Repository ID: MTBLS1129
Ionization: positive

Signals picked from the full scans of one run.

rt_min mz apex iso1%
5.53 318.300 1.1e4 -
5.54 272.200 4.3e4 18
5.55 272.203 4.2e4 19
5.55 256.168 1.1e4 17
5.57 143.996 2.1e4 -
5.57 288.197 1.7e4 15
5.58 455.384 9.2e3 32
5.61 354.286 8.0e4 16
5.61 359.242 7.6e4 15
5.61 382.315 1.4e4 22
5.62 468.310 1.4e5 18
5.62 337.105 1.3e5 16
5.62 253.633 2.4e4 26
5.62 490.291 1.0e4 -
5.63 104.107 2.6e4 -
5.64 357.277 8.7e3 26
5.68 494.325 2.2e4 23
5.68 110.009 1.5e4 -
5.69 255.942 1.1e4 -
5.71 282.281 1.3e5 16
5.71 300.289 1.2e4 -
5.73 239.966 8.7e3 20
5.74 149.060 2.5e4 9
5.77 410.265 1.2e4 26
5.77 452.278 5.4e4 20
5.80 266.641 5.9e4 25
5.80 372.313 3.4e4 19
5.80 516.307 2.1e4 25
5.80 578.276 1.1e4 33
5.81 304.300 1.4e4 22
5.81 258.278 8.6e3 -
5.82 502.293 3.0e4 25
5.82 482.325 1.4e4 26
5.82 361.273 8.6e3 28
5.83 255.193 2.5e4 -
5.84 299.218 9.0e4 13
5.85 343.245 2.4e4 18
5.85 511.158 1.5e4 25
5.85 325.198 9.2e3 18
5.86 302.305 2.6e4 19
5.86 527.132 9.5e3 29
5.86 321.264 1.1e4 -
5.87 527.126 8.8e3 31
5.87 415.353 1.2e4 24
5.88 478.293 1.1e4 25
5.91 520.341 7.8e4 22
5.91 279.647 1.9e4 -
5.92 291.196 1.7e4 17
5.93 544.336 1.0e4 -
5.95 398.326 1.4e4 25
5.96 482.326 1.1e5 19
5.96 260.641 2.0e4 33
5.96 504.307 8.3e3 28
5.98 568.341 2.7e4 33
5.99 457.399 1.1e4 29
5.99 502.293 2.0e4 29
5.99 473.196 1.7e4 -
5.99 500.274 1.2e4 -
5.99 516.240 1.1e4 27
5.99 337.272 1.0e4 23
6.00 258.623 1.3e4 -
6.01 232.928 1.0e5 -
6.01 279.093 5.6e4 -
6.01 298.041 3.4e4 -
6.01 188.918 1.6e4 -
6.01 198.939 1.6e4 -
6.01 318.876 1.4e4 -
6.01 319.196 8.4e3 -
6.02 542.322 1.2e5 24
6.02 544.341 1.0e5 22
6.02 104.108 1.0e5 5
6.02 520.571 5.1e4 9
6.02 604.293 3.5e4 29
6.02 271.656 1.8e4 20
6.02 321.624 1.7e4 38
6.02 520.752 1.1e4 -
6.02 621.283 1.1e4 55
6.02 566.320 9.9e3 35
6.02 539.312 8.2e3 59
6.04 436.282 2.4e4 23
6.06 289.153 1.4e4 12
6.06 330.337 9.5e3 25
6.08 448.341 1.4e4 27
6.09 255.942 9.2e3 -
6.10 466.292 1.3e4 24
6.11 468.346 1.1e4 25
6.12 424.283 7.2e4 19
6.12 235.169 3.3e4 17
6.12 369.351 1.2e4 -
6.12 273.646 9.7e3 25
6.13 508.341 4.1e4 23
6.14 454.295 1.1e5 17
6.14 313.275 8.4e4 18
6.14 246.626 2.1e4 -
6.14 476.274 1.7e4 -
6.14 492.241 1.2e4 22
6.14 449.195 1.1e4 24
6.16 279.233 1.5e4 -
6.17 496.567 7.3e4 12
6.17 580.292 5.2e4 26
6.17 184.073 3.4e4 -
6.17 462.297 2.8e4 23
6.17 309.623 2.6e4 33
6.17 496.744 2.1e4 -
6.17 515.314 1.9e4 56
6.17 240.099 1.8e4 -
6.17 534.293 1.7e4 26
6.17 597.282 1.7e4 32
6.17 478.327 1.5e4 27
6.17 603.296 1.4e4 -
6.17 336.220 1.3e4 22
6.17 301.636 1.0e4 44
6.17 459.248 9.4e3 -
6.17 518.555 8.6e3 -
6.17 104.108 8.6e4 5
6.17 268.656 1.5e4 29
6.22 255.942 8.5e3 -
6.23 184.002 8.9e3 -
6.24 124.086 3.4e4 -
6.24 303.232 1.1e4 26
6.24 796.543 1.1e4 44
6.25 796.535 1.1e4 43
6.25 292.656 1.0e4 31
6.26 313.236 1.4e5 17
6.26 269.207 7.4e4 13
6.26 546.356 3.6e4 29
6.26 757.468 1.1e4 40
6.27 752.515 5.8e4 36
6.27 335.278 2.1e4 -
6.27 291.252 1.8e4 18
6.27 538.243 1.7e4 36
6.27 336.308 1.7e4 21
6.27 568.336 1.5e4 35
6.27 555.232 9.6e3 -
6.27 708.488 1.4e5 31
6.27 492.241 1.2e5 17
6.27 449.198 9.6e4 15
6.27 357.261 3.5e4 17
6.27 255.628 2.6e4 20
6.27 490.222 2.0e4 20
6.27 454.788 1.9e4 -
6.27 530.321 9.2e3 27
6.27 288.600 8.9e3 -
6.27 492.741 8.8e3 -
6.27 510.214 8.5e3 33
6.28 454.509 1.1e5 11
6.28 473.267 4.7e4 44
6.28 454.679 3.6e4 -
6.28 247.125 3.4e4 -
6.28 945.522 2.3e4 40
6.28 282.281 1.6e4 -
6.28 433.231 1.6e4 18
6.28 472.212 1.2e4 -
6.28 313.275 1.0e5 21
6.28 713.445 3.1e4 39
6.28 259.147 1.2e4 -
6.29 987.567 5.1e4 47
6.29 505.276 1.1e4 58
6.29 739.907 8.8e3 71
6.29 669.417 4.9e4 33
6.29 486.297 2.7e4 66
6.29 513.261 2.2e4 53
6.29 993.119 1.1e4 39
6.29 472.765 9.6e3 -
6.29 582.300 8.8e3 -
6.30 987.573 5.5e4 43
6.30 503.283 1.2e4 -
6.30 752.943 1.2e4 36
6.30 971.590 1.0e4 60
6.30 342.337 8.6e3 24
6.31 599.439 1.3e5 24
6.31 497.963 1.0e5 -
6.31 177.957 1.7e4 -
6.31 297.155 9.6e3 -
6.31 518.555 9.0e4 -
6.31 507.321 8.8e4 61
6.31 339.287 8.1e4 -
6.31 268.656 7.5e4 -
6.31 496.970 3.9e4 -
6.31 280.174 3.4e4 -
6.31 524.297 3.1e4 36
6.31 259.658 2.6e4 39
6.31 267.943 2.6e4 -
6.31 499.211 2.5e4 -
6.31 515.545 2.4e4 -
6.31 754.988 2.2e4 103
6.31 564.314 2.2e4 40
6.31 289.177 2.1e4 38
6.31 502.104 1.7e4 -
6.31 518.735 1.7e4 -
6.31 797.475 1.6e4 74
6.31 525.300 1.4e4 37
6.31 374.189 1.3e4 40
6.31 482.739 1.2e4 -
6.31 534.788 1.1e4 36
6.31 805.463 1.1e4 79
6.31 603.411 1.0e4 -
6.31 602.274 9.2e3 -
6.31 522.795 8.3e3 -
6.32 276.650 8.7e4 -
